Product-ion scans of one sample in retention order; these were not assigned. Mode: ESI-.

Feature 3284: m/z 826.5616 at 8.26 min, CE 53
59.0136 58
78.9594 999
91.9557 55
110.0874 25
255.2336 280
256.2377 143
283.8285 32
767.5436 470

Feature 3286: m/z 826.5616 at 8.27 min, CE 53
78.9593 999
91.9749 347
116.0404 68
134.0033 68
200.8076 94
255.2335 205
256.2371 146
295.2484 68
305.2499 85
768.5536 421

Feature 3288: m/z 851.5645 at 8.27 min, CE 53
63.0512 67
78.9593 889
80.0949 77
91.9744 387
100.9853 73
255.2338 204
306.8552 83
339.2802 86
512.4482 107
771.6112 115
791.5448 598
851.5657 999

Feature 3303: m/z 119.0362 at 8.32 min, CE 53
72.9931 297
91.9768 999
119.0365 804

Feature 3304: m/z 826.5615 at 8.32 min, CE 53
78.9594 999
91.9748 42
92.0682 46
168.0439 40
255.2334 94
279.2327 355
281.2489 226
305.2488 45
550.4783 36
610.3496 38
768.5533 337
806.8674 39

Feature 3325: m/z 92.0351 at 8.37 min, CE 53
85.4264 83
85.7124 83
92.0353 999

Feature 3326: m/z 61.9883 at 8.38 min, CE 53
61.9883 999

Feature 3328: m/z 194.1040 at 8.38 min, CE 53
63.9515 381
77.1211 406
90.3373 407
91.9717 946
91.9775 999

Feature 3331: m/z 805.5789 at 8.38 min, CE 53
78.9593 802
168.0446 74
255.2336 249
256.2355 92
281.2488 409
282.2515 235
357.9794 59
728.2825 68
745.5575 344
805.5782 999

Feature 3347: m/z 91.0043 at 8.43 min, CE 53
54.4349 809
86.4191 999

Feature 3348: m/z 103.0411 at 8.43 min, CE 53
57.0343 364
59.0137 999
73.0298 318
103.0413 559

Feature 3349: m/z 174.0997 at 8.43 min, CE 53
75.0130 434
156.0767 999
161.1288 56
174.0998 789

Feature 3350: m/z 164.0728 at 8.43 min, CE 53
72.0094 319
91.9783 80
148.0498 999
154.1494 88

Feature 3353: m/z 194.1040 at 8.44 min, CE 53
52.9491 202
85.0837 217
91.9737 999
97.0801 242
130.0150 223
132.0610 216

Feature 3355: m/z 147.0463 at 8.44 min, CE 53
63.8697 598
91.9763 999
95.2713 591
105.0000 579

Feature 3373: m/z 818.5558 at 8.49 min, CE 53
61.9883 279
78.9594 999
91.0671 92
171.1033 91
248.8976 99
255.2331 247
256.2360 225
268.2841 91
277.2188 113
278.2209 163
295.2284 154
296.2346 112
640.1298 92
663.6680 103
755.9125 103
759.5385 749

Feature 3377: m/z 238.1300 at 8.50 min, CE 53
84.8658 383
89.0252 999
91.9758 417
92.9386 433
94.9729 382
99.9014 388
124.9518 384

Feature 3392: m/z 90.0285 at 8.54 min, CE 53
56.2759 29
61.1621 31
69.2248 34
78.4130 43
90.0285 999

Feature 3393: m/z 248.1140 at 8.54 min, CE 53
51.5635 766
54.6117 731
62.6675 748
67.6089 768
71.4067 840
100.6338 874
108.5888 811
116.1495 999
158.8648 906
180.7722 869
209.1567 896
228.3109 935

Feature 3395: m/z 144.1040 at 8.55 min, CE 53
53.7709 774
75.7550 801
112.9854 999
114.2068 862

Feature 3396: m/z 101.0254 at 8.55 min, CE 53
51.1926 584
67.8360 604
68.7054 579
69.8318 808
78.7681 638
82.5242 735
91.9728 999
92.6675 711

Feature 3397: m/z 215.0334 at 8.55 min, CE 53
53.9492 981
54.2157 657
54.7159 837
110.1802 999
149.8347 825
166.0333 923

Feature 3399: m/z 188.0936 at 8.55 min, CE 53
51.5678 757
55.4137 721
106.6286 999
108.5138 804

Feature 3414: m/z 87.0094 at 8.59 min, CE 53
80.4914 152
87.0094 999

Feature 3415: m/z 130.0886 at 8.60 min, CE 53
57.9449 10
65.0576 11
72.9130 11
84.0823 16
91.9752 15
130.0886 999

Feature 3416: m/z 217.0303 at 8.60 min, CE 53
57.3779 979
72.3061 813
77.4600 785
78.1058 796
89.1848 808
106.5008 936
172.4793 999
176.2084 904
206.4520 831
215.3827 915

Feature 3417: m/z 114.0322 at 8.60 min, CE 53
50.0168 25
59.0249 105
71.0252 271
76.9151 26
84.0650 25
91.9761 35
114.0324 999

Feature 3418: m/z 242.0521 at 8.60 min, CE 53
50.3143 154
61.9882 999
89.3689 167
91.9747 242
139.2246 182
143.3910 176

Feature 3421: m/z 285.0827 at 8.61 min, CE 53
54.1374 750
60.7809 747
63.3016 739
77.6179 878
77.7584 981
77.7629 829
97.8255 814
99.9271 885
101.3092 820
105.7601 928
120.3771 989
191.6386 944
218.5230 999

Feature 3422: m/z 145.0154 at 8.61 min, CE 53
50.9530 728
60.0348 756
61.3623 787
77.5566 902
78.7271 802
91.8314 823
119.5142 999

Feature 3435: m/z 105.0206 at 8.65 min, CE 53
59.0137 153
60.0350 28
72.9932 385
75.0089 311
105.0205 999

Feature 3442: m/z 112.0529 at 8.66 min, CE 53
112.0531 999

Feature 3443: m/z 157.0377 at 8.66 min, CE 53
97.0059 711
99.0096 999
101.8921 579
116.0369 924

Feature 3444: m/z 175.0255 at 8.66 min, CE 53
72.0405 300
87.0095 999
91.9757 375
131.0521 290

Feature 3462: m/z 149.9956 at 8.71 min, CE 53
50.2234 353
51.2297 355
56.5064 330
91.9746 775
138.0213 400
143.3016 438
149.9953 999

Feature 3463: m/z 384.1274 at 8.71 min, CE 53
91.9718 788
91.9778 627
97.0053 680
114.0320 601
157.0380 999
266.9174 379

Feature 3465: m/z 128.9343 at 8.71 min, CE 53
50.5918 369
55.8491 306
71.2447 337
73.8741 345
84.9437 999
87.7220 390

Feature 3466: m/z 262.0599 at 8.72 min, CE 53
62.5826 815
91.9765 904
96.1630 832
103.8234 783
117.7543 766
149.9023 819
224.8388 999

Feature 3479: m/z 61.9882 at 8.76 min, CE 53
61.9883 999

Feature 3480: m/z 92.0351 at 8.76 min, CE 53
87.7992 78
92.0353 999

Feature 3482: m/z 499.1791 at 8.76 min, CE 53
91.9759 999
93.0464 368
244.8755 317
272.0885 976
389.4740 297

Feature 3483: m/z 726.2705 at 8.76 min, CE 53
69.9942 647
84.8726 711
91.9768 999
511.1710 901
672.0312 974
714.6681 973
717.6996 894
723.2664 882

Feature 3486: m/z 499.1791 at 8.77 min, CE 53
63.9478 518
68.0634 418
86.0229 519
91.9746 999
138.1747 601
496.4949 563

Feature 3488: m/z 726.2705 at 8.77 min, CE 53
60.9229 297
91.9761 999
149.9037 346
388.9203 320

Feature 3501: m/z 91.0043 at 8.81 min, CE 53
62.3849 999
64.8750 832
68.1141 826
82.3717 950
84.2868 878

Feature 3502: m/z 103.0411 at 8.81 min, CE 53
57.0344 294
59.0138 999
73.0297 500
91.9756 672
103.0413 633

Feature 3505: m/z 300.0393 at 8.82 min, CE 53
54.0342 86
79.9578 492
80.9655 294
81.8922 102
91.9769 306
96.9610 999
138.9721 573
198.9922 137
207.0604 133
216.0381 97
226.8451 99
265.2340 101
300.0394 445

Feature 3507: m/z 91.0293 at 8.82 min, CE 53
51.4793 208
52.3465 196
60.2666 224
63.2671 231
73.0183 288
91.0296 999

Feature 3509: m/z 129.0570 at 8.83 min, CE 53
64.0166 466
66.0428 466
69.0085 499
84.9437 999
91.9754 763
103.0401 551
129.0576 546

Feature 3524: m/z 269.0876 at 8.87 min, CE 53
89.0251 999
99.0426 383
197.9140 367
204.7576 353
210.2223 349
243.0778 372

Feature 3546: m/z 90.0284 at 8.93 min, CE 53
50.0870 26
50.9623 26
52.8280 25
54.4260 30
66.6258 32
79.5270 32
86.7598 33
90.0283 999

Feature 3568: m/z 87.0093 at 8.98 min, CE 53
52.5795 190
53.0311 192
87.0095 999

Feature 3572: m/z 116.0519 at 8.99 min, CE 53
56.2185 13
85.7861 14
89.3254 15
89.4450 13
116.0519 999

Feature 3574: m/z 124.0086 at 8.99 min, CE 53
79.9577 999
124.0086 527

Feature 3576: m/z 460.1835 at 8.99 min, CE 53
69.9332 93
74.0249 118
91.9763 232
116.0519 999
178.1616 100
203.0837 629
256.0934 298

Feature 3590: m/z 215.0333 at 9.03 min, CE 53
59.1160 310
59.5496 331
65.2436 327
66.5059 361
71.8530 365
91.9713 618
91.9766 999
108.5406 336
116.3404 387
123.5834 399
136.4286 375
159.0300 361
167.5325 406

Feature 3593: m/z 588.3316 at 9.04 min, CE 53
59.0137 64
78.9594 936
91.9739 45
152.9974 21
168.0448 32
303.2323 41
304.2358 104
528.3104 81
529.3129 999

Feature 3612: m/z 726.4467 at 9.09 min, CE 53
91.9728 999
91.9777 475
116.0518 594
128.8941 453
196.2259 498
564.2859 531
701.0179 526

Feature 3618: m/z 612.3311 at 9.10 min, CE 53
59.0137 35
61.9011 29
78.9594 999
91.9751 110
137.1105 37
152.9971 47
168.0445 49
224.0701 58
449.0542 39
554.3246 642

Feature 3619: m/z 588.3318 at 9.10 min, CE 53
59.0137 38
78.9594 999
80.9637 50
91.9714 32
91.9769 28
152.9970 31
168.0437 43
224.0712 29
305.2490 116
528.3079 26
529.3102 32
530.3199 634

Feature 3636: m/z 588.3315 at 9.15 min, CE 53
59.0137 36
78.9594 999
80.9638 42
81.9446 30
91.9749 80
121.9585 30
137.9599 31
152.9969 39
168.0442 60
246.2362 30
305.2487 186
529.3145 38
530.3203 617
545.0746 30

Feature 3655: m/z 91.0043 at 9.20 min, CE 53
52.5961 801
71.3709 999
82.1545 910

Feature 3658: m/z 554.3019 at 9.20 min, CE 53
56.0366 24
78.9594 999
152.9973 34
168.0444 50
224.0699 39
269.2487 346
279.2332 397
494.3250 255
504.3091 397
554.2977 156

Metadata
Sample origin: Rattus norvegicus
Acquired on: Thermo Q Exactive Orbitrap
Treatment: vehicle (saline)
Material: serum
Health: control (group housed)
Time: 3 weeks treatment
This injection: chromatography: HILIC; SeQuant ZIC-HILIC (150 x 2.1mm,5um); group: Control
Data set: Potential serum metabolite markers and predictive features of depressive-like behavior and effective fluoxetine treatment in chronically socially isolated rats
